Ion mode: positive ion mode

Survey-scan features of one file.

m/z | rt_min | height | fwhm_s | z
419.316 | 14.03 | 1.5e6 | 25 | -
227.983 | 14.08 | 5.1e6 | 28 | -
739.427 | 14.14 | 7.3e6 | 16 | 1
293.123 | 14.24 | 3.8e6 | 16 | 1
662.333 | 14.29 | 4.7e6 | 9 | -
646.782 | 14.29 | 2.5e6 | 19 | 2
639.266 | 14.29 | 1.8e6 | 19 | 2
439.181 | 14.29 | 1.4e6 | 9 | -
597.817 | 14.35 | 1.3e6 | 38 | 2
279.107 | 14.40 | 1.3e6 | 19 | -
535.723 | 14.40 | 1.3e6 | 16 | -
615.759 | 14.45 | 3.8e6 | 28 | 2
625.269 | 14.45 | 2.9e6 | 25 | 2
443.246 | 14.45 | 2.1e6 | 16 | 2
145.437 | 14.45 | 1.5e6 | 25 | -
227.983 | 14.56 | 3.1e6 | 16 | -
492.704 | 14.56 | 2.4e6 | 13 | 2
145.437 | 14.56 | 1.5e6 | 13 | -
199.988 | 14.61 | 1.4e6 | 13 | -
145.436 | 14.66 | 1.4e6 | 16 | -
227.983 | 14.77 | 7.2e6 | 16 | -
169.977 | 14.82 | 1.3e6 | 19 | -
182.985 | 14.87 | 2.1e6 | 22 | -
199.988 | 14.92 | 2.4e6 | 22 | -
199.029 | 14.92 | 1.5e6 | 35 | -
145.437 | 14.92 | 1.4e6 | 22 | -
227.983 | 15.03 | 8.9e6 | 38 | -
182.985 | 15.03 | 1.9e6 | 13 | -
145.437 | 15.03 | 1.3e6 | 35 | -
145.437 | 15.03 | 1.3e6 | 41 | -
186.956 | 15.08 | 4.8e6 | 44 | -
199.988 | 15.08 | 2.7e6 | 22 | -
254.949 | 15.29 | 1.3e6 | 22 | -
277.965 | 15.34 | 2.0e6 | 47 | -
186.956 | 15.40 | 5.0e6 | 50 | 1
199.029 | 15.45 | 1.7e6 | 41 | -
199.988 | 15.50 | 3.0e6 | 50 | -
277.965 | 15.50 | 2.0e6 | 25 | -
169.977 | 15.50 | 1.7e6 | 44 | -
227.983 | 15.55 | 9.0e6 | 44 | 1
447.347 | 15.55 | 1.7e6 | 161 | -
236.939 | 15.61 | 5.0e6 | 69 | 1
195.065 | 15.66 | 1.3e6 | 13 | -
145.437 | 15.82 | 1.5e6 | 19 | -
169.977 | 15.87 | 1.3e6 | 19 | -
213.146 | 15.92 | 1.3e6 | 13 | -
191.164 | 15.97 | 1.8e6 | 9 | -
199.029 | 16.13 | 2.1e6 | 32 | 1
266.244 | 16.13 | 1.3e6 | 54 | -
236.939 | 16.18 | 5.7e6 | 32 | -
282.910 | 16.18 | 1.4e6 | 44 | -
199.988 | 16.29 | 2.9e6 | 44 | 1
227.983 | 16.34 | 1.1e7 | 38 | 1
373.220 | 16.34 | 1.5e6 | 19 | -
186.956 | 16.39 | 5.6e6 | 35 | 1
419.316 | 16.39 | 3.1e6 | 107 | -
182.985 | 16.39 | 2.7e6 | 88 | -
277.965 | 16.39 | 2.5e6 | 57 | 1
254.949 | 16.39 | 1.4e6 | 35 | -
236.939 | 16.50 | 6.5e6 | 35 | 1
145.437 | 16.50 | 1.3e6 | 35 | -
199.029 | 16.60 | 1.7e6 | 25 | -
286.958 | 16.60 | 1.5e6 | 16 | -
284.961 | 16.66 | 2.0e6 | 16 | -
145.437 | 16.66 | 1.3e6 | 16 | -
169.977 | 16.71 | 1.8e6 | 54 | -
244.191 | 16.81 | 7.1e6 | 9 | -
254.949 | 16.81 | 1.5e6 | 57 | -
226.180 | 16.81 | 1.4e6 | 9 | -
199.029 | 16.92 | 1.8e6 | 13 | -
145.437 | 16.97 | 1.3e6 | 13 | -
186.956 | 17.02 | 5.0e6 | 47 | -
317.288 | 17.23 | 3.8e6 | 9 | -
145.437 | 17.23 | 1.5e6 | 38 | -
236.939 | 17.34 | 5.8e6 | 35 | 1
186.956 | 17.34 | 5.3e6 | 41 | 1
199.988 | 17.34 | 2.8e6 | 13 | -
277.965 | 17.34 | 2.4e6 | 41 | -
199.029 | 17.34 | 2.0e6 | 57 | -
282.910 | 17.34 | 1.3e6 | 32 | -
419.316 | 17.44 | 3.2e6 | 79 | 1
316.285 | 17.50 | 7.1e6 | 9 | 1
304.285 | 17.55 | 2.2e6 | 13 | -
266.244 | 17.60 | 1.3e6 | 101 | -
332.279 | 17.65 | 1.1e7 | 13 | -
362.326 | 17.65 | 2.9e6 | 13 | -
169.977 | 17.65 | 1.9e6 | 60 | -
315.272 | 17.65 | 1.7e6 | 16 | -
145.436 | 17.65 | 1.5e6 | 41 | -
254.949 | 17.71 | 1.4e6 | 25 | -
282.910 | 17.76 | 1.3e6 | 35 | -
227.983 | 17.86 | 1.1e7 | 63 | -
214.004 | 17.86 | 1.4e6 | 38 | -
236.939 | 17.92 | 5.5e6 | 25 | -
186.956 | 18.02 | 4.6e6 | 38 | -
199.988 | 18.02 | 3.3e6 | 82 | -
199.029 | 18.02 | 1.8e6 | 28 | -
266.244 | 18.07 | 1.5e6 | 35 | -
271.188 | 18.07 | 1.5e6 | 16 | -
228.196 | 18.13 | 1.6e6 | 22 | -
236.939 | 18.18 | 5.6e6 | 38 | -
277.965 | 18.18 | 2.4e6 | 50 | -
419.316 | 18.23 | 3.2e6 | 35 | -
199.988 | 18.23 | 3.0e6 | 60 | -
282.910 | 18.23 | 1.6e6 | 28 | 1
254.949 | 18.28 | 1.4e6 | 32 | -
223.064 | 18.39 | 2.3e6 | 9 | -
214.090 | 18.44 | 1.3e7 | 13 | 1
231.116 | 18.44 | 3.7e6 | 9 | -
319.304 | 18.44 | 3.5e6 | 9 | -
354.033 | 18.44 | 2.5e6 | 9 | -
236.939 | 18.60 | 5.2e6 | 32 | -
182.985 | 18.65 | 2.1e6 | 32 | -
227.983 | 18.70 | 8.5e6 | 28 | -
145.437 | 18.70 | 1.4e6 | 16 | -
316.285 | 18.86 | 3.7e6 | 13 | 1
298.274 | 18.86 | 1.4e6 | 9 | 1
419.316 | 18.91 | 3.0e6 | 28 | -
145.436 | 18.91 | 1.4e6 | 60 | -
186.956 | 18.97 | 4.9e6 | 22 | -
199.029 | 18.97 | 1.6e6 | 28 | -
227.983 | 19.07 | 8.7e6 | 22 | -
344.316 | 19.07 | 2.5e6 | 13 | -
169.977 | 19.07 | 1.9e6 | 85 | -
277.965 | 19.12 | 2.4e6 | 47 | -
236.939 | 19.18 | 5.4e6 | 41 | -
182.985 | 19.18 | 2.0e6 | 28 | -
145.436 | 19.18 | 1.6e6 | 47 | -
223.096 | 19.33 | 9.8e6 | 13 | 1
245.078 | 19.33 | 5.7e6 | 13 | -
199.029 | 19.33 | 1.6e6 | 16 | -
368.019 | 19.33 | 1.5e6 | 13 | -
445.295 | 19.49 | 3.9e6 | 13 | 1
419.316 | 19.60 | 3.2e6 | 151 | -
199.988 | 19.60 | 2.8e6 | 47 | -
199.029 | 19.60 | 1.8e6 | 79 | -
285.066 | 19.70 | 1.6e6 | 13 | -
214.004 | 19.81 | 1.3e6 | 38 | -
236.939 | 19.86 | 4.5e6 | 41 | 1
186.956 | 19.86 | 4.3e6 | 50 | 1
229.143 | 19.86 | 1.7e6 | 13 | -
182.985 | 19.91 | 1.9e6 | 57 | -
277.965 | 19.96 | 2.3e6 | 44 | -
266.244 | 19.96 | 1.8e6 | 69 | -
227.983 | 20.02 | 8.7e6 | 57 | -
330.337 | 20.07 | 3.3e6 | 9 | -
199.988 | 20.07 | 2.6e6 | 72 | -
261.206 | 20.07 | 1.4e6 | 13 | -
145.436 | 20.12 | 1.4e6 | 19 | -
327.008 | 20.17 | 3.5e6 | 19 | -
329.005 | 20.17 | 3.1e6 | 16 | 1
199.029 | 20.17 | 1.6e6 | 16 | -
145.437 | 20.38 | 1.3e6 | 19 | -
236.939 | 20.44 | 5.1e6 | 44 | -
145.437 | 20.49 | 1.5e6 | 16 | -
227.983 | 20.54 | 7.6e6 | 22 | -
186.956 | 20.65 | 3.9e6 | 35 | -
182.985 | 20.65 | 1.8e6 | 44 | 1
266.244 | 20.70 | 1.5e6 | 44 | -
199.169 | 20.75 | 1.5e6 | 9 | -
357.123 | 20.80 | 4.3e6 | 16 | -
455.334 | 20.80 | 3.5e6 | 9 | -
234.206 | 20.80 | 2.3e6 | 13 | -
239.162 | 20.91 | 4.7e6 | 22 | -
277.965 | 20.96 | 1.7e6 | 19 | -
145.437 | 21.07 | 1.3e6 | 16 | -
186.956 | 21.12 | 3.8e6 | 44 | -
419.316 | 21.17 | 3.0e6 | 47 | -
266.244 | 21.22 | 1.7e6 | 38 | -
227.983 | 21.28 | 7.0e6 | 44 | -
277.965 | 21.28 | 1.7e6 | 47 | -
357.123 | 21.33 | 4.6e6 | 9 | 1
217.180 | 21.38 | 1.0e7 | 16 | 1
239.162 | 21.38 | 6.3e6 | 16 | -
199.169 | 21.38 | 4.2e6 | 13 | -
145.436 | 21.38 | 1.4e6 | 41 | -
169.977 | 21.43 | 1.4e6 | 22 | -
145.436 | 21.49 | 1.4e6 | 25 | -
199.169 | 21.54 | 1.9e6 | 44 | -
237.146 | 21.59 | 2.7e6 | 13 | -
217.180 | 21.59 | 2.6e6 | 41 | -
145.437 | 21.59 | 1.5e6 | 16 | -
215.164 | 21.64 | 3.3e6 | 13 | -
231.159 | 21.64 | 2.6e6 | 9 | -
295.110 | 21.64 | 1.5e6 | 13 | -
266.244 | 21.70 | 1.7e6 | 13 | -
169.977 | 21.75 | 1.4e6 | 41 | -
397.310 | 21.80 | 1.3e6 | 13 | -
359.240 | 21.85 | 4.5e6 | 13 | -
368.301 | 21.85 | 2.8e6 | 9 | -
354.285 | 21.91 | 2.3e7 | 13 | -
186.956 | 21.91 | 3.2e6 | 22 | 1
359.371 | 21.91 | 1.3e6 | 13 | -
277.965 | 21.96 | 1.6e6 | 13 | -
236.939 | 22.01 | 3.5e6 | 72 | -
145.437 | 22.01 | 1.4e6 | 32 | -
419.316 | 22.06 | 3.2e6 | 28 | -
326.378 | 22.06 | 2.3e6 | 13 | 1
227.983 | 22.12 | 6.6e6 | 47 | -
277.965 | 22.12 | 1.7e6 | 16 | -
